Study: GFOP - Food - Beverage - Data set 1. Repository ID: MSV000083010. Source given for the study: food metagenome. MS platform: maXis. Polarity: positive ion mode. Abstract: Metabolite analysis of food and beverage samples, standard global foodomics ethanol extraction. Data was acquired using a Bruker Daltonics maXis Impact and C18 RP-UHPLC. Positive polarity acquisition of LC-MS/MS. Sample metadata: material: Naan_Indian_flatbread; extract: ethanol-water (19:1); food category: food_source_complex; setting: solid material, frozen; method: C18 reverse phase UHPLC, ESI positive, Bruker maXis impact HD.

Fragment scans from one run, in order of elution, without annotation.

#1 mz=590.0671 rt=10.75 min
# top [>60%]
590.067
# mid [5-25%]
588.553 / 587.550

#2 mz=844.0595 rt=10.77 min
# top [>60%]
844.059
# high [25-60%]
841.918
# mid [5-25%]
842.249 / 841.585 / 782.572
# low [<5%]
783.573 / 723.494 / 707.455 / 649.410 / 599.494 / 591.375 / 533.326 / 146.983 / 87.043

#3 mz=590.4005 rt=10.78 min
# top [>60%]
590.401
# high [25-60%]
587.554
# mid [5-25%]
588.555
# low [<5%]
563.371

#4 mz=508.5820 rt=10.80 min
# top [>60%]
508.584
# high [25-60%]
506.568

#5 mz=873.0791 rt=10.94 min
# top [>60%]
873.081
# low [<5%]
870.599 / 766.498 / 765.493 / 707.453 / 649.411 / 591.373 / 533.328 / 475.293 / 417.248 / 200.121 / 157.123 / 99.081 / 87.045

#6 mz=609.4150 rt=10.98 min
# top [>60%]
609.415
# low [<5%]
607.523 / 563.560 / 516.845 / 447.296 / 380.254 / 308.311 / 280.266

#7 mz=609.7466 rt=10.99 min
# top [>60%]
609.749
# low [<5%]
607.529 / 607.406 / 563.394 / 447.301 / 409.263 / 327.338 / 310.309 / 282.283 / 280.263

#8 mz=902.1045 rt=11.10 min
# top [>60%]
902.101
# low [<5%]
899.642 / 842.583 / 823.549 / 783.573 / 765.505 / 707.457 / 649.419 / 591.378 / 533.331 / 475.294 / 417.247 / 184.078 / 99.085

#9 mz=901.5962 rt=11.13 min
# top [>60%]
901.599
# low [<5%]
899.628 / 899.124 / 881.581 / 878.603 / 842.244 / 823.546 / 649.422 / 591.376 / 533.335 / 475.287 / 417.251 / 200.120 / 87.046

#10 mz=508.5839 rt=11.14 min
# top [>60%]
508.583
# mid [5-25%]
506.570

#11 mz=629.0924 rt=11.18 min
# top [>60%]
629.096
# low [<5%]
622.425 / 563.385 / 447.296

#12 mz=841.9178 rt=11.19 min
# top [>60%]
841.918
# mid [5-25%]
783.577 / 782.560 / 577.530 / 554.370 / 146.982
# low [<5%]
723.499 / 612.914 / 599.506 / 578.522 / 525.857 / 525.350 / 496.837 / 467.308

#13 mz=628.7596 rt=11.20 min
# top [>60%]
628.760
# low [<5%]
625.393 / 625.320 / 622.433 / 586.544 / 585.542 / 583.397 / 563.375 / 554.384 / 505.342 / 447.301 / 438.793 / 117.088

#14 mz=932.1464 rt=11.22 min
# top [>60%]
932.147
# mid [5-25%]
930.629 / 184.074
# low [<5%]
782.570 / 761.595 / 760.581 / 621.415 / 563.376 / 506.341 / 389.251 / 117.094

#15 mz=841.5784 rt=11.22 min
# top [>60%]
841.581
# mid [5-25%]
783.569 / 782.572 / 723.495 / 601.522 / 578.528 / 438.289 / 339.288 / 337.274 / 215.147
# low [<5%]
525.363 / 496.330 / 389.258 / 338.278

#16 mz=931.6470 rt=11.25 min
# top [>60%]
931.643
# mid [5-25%]
184.074
# low [<5%]
911.629 / 882.489 / 782.561 / 761.589 / 760.591 / 737.508 / 723.503 / 679.456 / 621.424 / 186.124 / 157.102 / 99.081

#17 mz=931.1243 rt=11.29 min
# top [>60%]
931.122
# mid [5-25%]
184.072
# low [<5%]
928.145 / 907.634 / 823.544 / 761.593 / 760.592 / 621.424 / 591.372 / 533.337 / 505.346 / 305.984 / 200.117 / 186.124

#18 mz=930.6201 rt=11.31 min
# top [>60%]
930.621
# mid [5-25%]
184.071
# low [<5%]
928.635 / 928.153 / 908.137 / 783.565 / 761.590 / 708.463 / 707.464 / 591.367 / 475.290 / 417.249 / 200.123 / 157.122

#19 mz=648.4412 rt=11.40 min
# top [>60%]
648.778 / 648.443 / 648.107
# mid [5-25%]
647.766 / 647.435
# low [<5%]
648.586 / 647.703

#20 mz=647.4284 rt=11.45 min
# top [>60%]
647.423
# mid [5-25%]
583.897 / 494.569 / 467.311 / 447.295 / 409.273 / 380.245

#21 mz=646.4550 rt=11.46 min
# top [>60%]
632.417 / 621.434 / 505.332 / 447.292 / 409.271
# high [25-60%]
555.377 / 448.294

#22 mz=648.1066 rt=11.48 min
# top [>60%]
648.105
# low [<5%]
632.754 / 632.421 / 632.090 / 621.418 / 505.334 / 496.831 / 467.815 / 447.291 / 438.293 / 380.246 / 351.225 / 337.099

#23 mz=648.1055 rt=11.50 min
# top [>60%]
648.105
# low [<5%]
632.756 / 632.429 / 632.085 / 621.416 / 613.090 / 563.375 / 475.287 / 447.301 / 423.267 / 409.263 / 389.252 / 175.134 / 157.102

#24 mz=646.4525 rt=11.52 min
# top [>60%]
632.757 / 632.430 / 632.087 / 621.422 / 505.335
# high [25-60%]
525.353 / 495.575 / 467.313 / 447.295

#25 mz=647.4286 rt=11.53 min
# top [>60%]
647.423
# mid [5-25%]
632.763 / 632.090 / 447.295
# low [<5%]
633.093 / 632.426 / 621.426 / 563.384 / 475.300 / 438.793 / 409.270 / 380.252

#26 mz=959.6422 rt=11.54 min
# top [>60%]
959.640
# low [<5%]
957.674 / 881.583 / 782.546 / 765.488 / 707.459 / 417.247 / 229.146 / 184.077 / 117.089

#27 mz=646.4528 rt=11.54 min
# top [>60%]
643.203 / 632.754 / 632.415 / 632.078 / 621.426 / 505.331 / 447.298 / 409.264
# high [25-60%]
494.562 / 475.292 / 467.306 / 438.784 / 438.292

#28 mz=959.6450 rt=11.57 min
# top [>60%]
959.643
# low [<5%]
765.501 / 707.446 / 87.046

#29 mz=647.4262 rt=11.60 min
# top [>60%]
647.423
# mid [5-25%]
644.110 / 505.338

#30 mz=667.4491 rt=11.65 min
# top [>60%]
667.452
# mid [5-25%]
651.438
# low [<5%]
651.779

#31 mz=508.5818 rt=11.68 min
# top [>60%]
508.583
# low [<5%]
506.572

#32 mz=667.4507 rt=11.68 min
# top [>60%]
667.448
# low [<5%]
651.769 / 651.440 / 649.413 / 591.368 / 409.263

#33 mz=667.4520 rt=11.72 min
# top [>60%]
667.453
# low [<5%]
652.108 / 651.771 / 651.436 / 533.329 / 475.289 / 452.783 / 447.293 / 423.767 / 417.242 / 394.248 / 380.246 / 322.202

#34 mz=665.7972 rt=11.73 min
# top [>60%]
651.768 / 651.440 / 495.569 / 494.570
# high [25-60%]
663.456 / 652.114 / 563.374 / 525.367 / 505.339 / 481.306 / 467.312 / 438.786 / 409.263 / 351.227

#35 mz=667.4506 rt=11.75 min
# top [>60%]
667.453
# low [<5%]
652.116 / 651.770 / 651.428 / 646.429 / 621.433 / 591.376 / 496.327 / 467.299 / 447.298 / 438.276 / 409.268 / 380.241 / 311.294

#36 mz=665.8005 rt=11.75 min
# top [>60%]
651.765 / 505.332 / 494.565 / 467.313
# high [25-60%]
663.516 / 652.099 / 651.428 / 621.437 / 495.568 / 467.812 / 438.793 / 438.284 / 389.252 / 158.965

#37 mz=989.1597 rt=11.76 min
# top [>60%]
989.166
# low [<5%]
939.651 / 783.587

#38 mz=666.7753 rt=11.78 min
# top [>60%]
666.773
# mid [5-25%]
651.435
# low [<5%]
652.082 / 651.761 / 646.429 / 621.420 / 505.343 / 467.314 / 117.093

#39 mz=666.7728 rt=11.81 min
# top [>60%]
666.772
# mid [5-25%]
652.105 / 651.442 / 647.449 / 495.265 / 494.565 / 389.254
# low [<5%]
552.353 / 467.313

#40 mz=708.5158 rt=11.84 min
# top [>60%]
663.456 / 607.395 / 551.331
# high [25-60%]
664.460 / 608.396 / 552.332 / 495.267
# mid [5-25%]
706.127 / 705.468 / 665.462 / 609.401 / 553.343 / 496.273 / 439.211

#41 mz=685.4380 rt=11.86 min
# top [>60%]
685.438

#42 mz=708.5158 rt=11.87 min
# top [>60%]
663.457 / 607.391 / 551.329 / 495.266
# high [25-60%]
664.461 / 608.397 / 552.332 / 496.271
# mid [5-25%]
705.800 / 665.456 / 609.395 / 439.206
# low [<5%]
706.139 / 497.278

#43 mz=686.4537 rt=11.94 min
# top [>60%]
686.453
# low [<5%]
684.441 / 683.427 / 671.451 / 671.110 / 670.780

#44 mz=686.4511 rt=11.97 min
# top [>60%]
686.453
# mid [5-25%]
671.120
# low [<5%]
684.434 / 683.441 / 671.780 / 671.452 / 670.783 / 475.289

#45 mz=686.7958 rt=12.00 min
# top [>60%]
686.797
# low [<5%]
683.438 / 671.450 / 671.107 / 670.781 / 559.529 / 496.299 / 423.266

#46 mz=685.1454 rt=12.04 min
# top [>60%]
670.769 / 438.290 / 380.743

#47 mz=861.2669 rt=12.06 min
# top [>60%]
861.262
# low [<5%]
577.519 / 467.310 / 283.019

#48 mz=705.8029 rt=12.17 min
# top [>60%]
705.802
# mid [5-25%]
690.133 / 687.142 / 686.808
# low [<5%]
690.794 / 690.464 / 687.465 / 452.284

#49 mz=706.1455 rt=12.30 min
# top [>60%]
706.144
# mid [5-25%]
690.457
# low [<5%]
690.134

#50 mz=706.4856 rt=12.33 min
# top [>60%]
706.484
# low [<5%]
690.803

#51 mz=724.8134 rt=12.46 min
# top [>60%]
724.810
# mid [5-25%]
709.481 / 706.821 / 706.491 / 706.156 / 686.443 / 685.443
# low [<5%]
709.969

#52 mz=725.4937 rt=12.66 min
# top [>60%]
725.496
# mid [5-25%]
685.431
